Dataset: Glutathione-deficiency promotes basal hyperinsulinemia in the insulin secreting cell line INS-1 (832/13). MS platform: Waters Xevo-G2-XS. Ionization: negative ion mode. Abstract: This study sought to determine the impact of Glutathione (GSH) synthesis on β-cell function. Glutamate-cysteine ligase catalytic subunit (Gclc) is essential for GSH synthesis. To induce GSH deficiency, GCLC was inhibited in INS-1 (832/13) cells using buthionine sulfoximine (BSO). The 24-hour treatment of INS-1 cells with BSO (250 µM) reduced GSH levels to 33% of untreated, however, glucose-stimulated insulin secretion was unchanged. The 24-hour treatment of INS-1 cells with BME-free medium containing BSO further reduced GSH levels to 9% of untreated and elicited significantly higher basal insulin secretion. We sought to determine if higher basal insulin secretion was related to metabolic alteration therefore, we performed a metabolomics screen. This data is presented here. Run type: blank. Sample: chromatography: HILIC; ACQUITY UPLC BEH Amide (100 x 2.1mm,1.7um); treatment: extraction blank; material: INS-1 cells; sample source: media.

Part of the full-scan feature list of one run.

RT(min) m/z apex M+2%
0.06 276.944 3.4e3 -
0.09 156.946 3.8e3 -
0.09 253.220 3.0e3 -
0.10 257.241 3.4e3 -
0.12 254.911 1.8e4 -
0.13 214.073 2.4e4 -
0.13 242.104 3.4e3 -
0.14 234.923 7.9e3 -
0.14 381.120 3.0e3 -
0.14 279.166 2.9e3 -
0.15 282.254 5.5e3 -
0.16 341.205 3.1e3 -
0.16 215.078 3.0e3 -
0.17 221.034 5.6e3 -
0.17 235.077 3.5e3 -
0.17 593.165 3.1e3 -
0.18 269.253 6.7e3 -
0.20 501.139 4.4e3 -
0.21 254.911 1.6e4 -
0.21 238.951 3.3e3 -
0.21 305.085 8.6e3 -
0.22 298.160 3.2e3 -
0.22 309.180 3.0e3 -
0.23 234.926 7.8e3 -
0.24 274.886 3.0e3 -
0.24 276.947 3.0e3 -
0.25 258.964 3.8e3 -
0.26 176.931 3.8e3 -
0.26 238.954 3.2e3 -
0.26 269.249 5.9e3 -
0.27 281.250 3.0e4 -
0.27 254.908 1.6e4 -
0.27 341.200 2.9e3 -
0.27 137.035 2.8e3 -
0.28 313.174 3.1e3 -
0.28 215.075 3.0e3 -
0.31 267.070 4.4e3 -
0.32 214.076 2.2e4 -
0.32 300.916 4.0e3 -
0.32 278.944 6.6e3 -
0.33 221.034 5.2e3 -
0.33 351.256 5.8e3 -
0.33 242.104 3.0e3 -
0.33 274.883 2.9e3 -
0.34 254.911 1.5e4 -
0.34 282.254 5.3e3 -
0.34 839.091 3.3e3 -
0.34 831.111 3.2e3 -
0.35 214.073 2.1e4 -
0.35 274.886 3.3e3 -
0.35 498.933 1.4e4 -
0.35 176.930 3.7e3 -
0.36 385.146 5.0e3 -
0.36 358.168 4.9e3 -
0.36 98.950 2.0e4 -
0.36 449.141 9.2e3 -
0.36 415.192 5.8e3 -
0.36 315.013 5.7e3 -
0.36 100.947 5.6e3 -
0.36 414.101 3.8e3 -
0.36 137.036 2.8e3 -
0.37 441.208 2.4e4 6
0.37 417.150 1.5e4 -
0.37 757.398 8.4e3 -
0.37 285.120 5.8e3 -
0.37 357.154 3.7e3 -
0.37 197.999 3.4e3 -
0.37 231.035 2.8e4 -
0.37 418.135 1.3e4 -
0.37 317.144 1.1e4 -
0.37 341.186 9.4e3 -
0.37 567.337 8.8e3 -
0.37 229.020 6.0e3 -
0.37 590.296 5.5e3 17
0.37 428.209 4.6e3 -
0.37 597.288 4.6e3 -
0.37 370.144 4.5e3 -
0.37 355.198 3.4e3 -
0.37 155.144 3.2e3 -
0.37 429.136 3.1e3 -
0.38 361.148 2.5e4 -
0.38 478.205 1.0e4 11
0.38 217.019 8.7e3 -
0.38 229.162 4.8e3 -
0.38 356.154 3.5e3 -
0.38 369.330 3.4e4 -
0.38 203.004 1.8e4 -
0.38 375.126 9.0e3 -
0.38 168.991 7.8e3 -
0.38 211.036 3.2e3 -
0.39 433.219 3.0e4 -
0.39 324.977 2.8e4 -
0.39 224.058 1.8e4 -
0.39 349.243 1.7e4 -
0.39 386.200 1.1e4 -
0.39 479.361 9.6e3 -
0.39 201.024 8.9e3 -
0.39 493.375 6.7e3 -
0.39 518.270 5.0e3 -
0.39 184.008 3.6e3 -
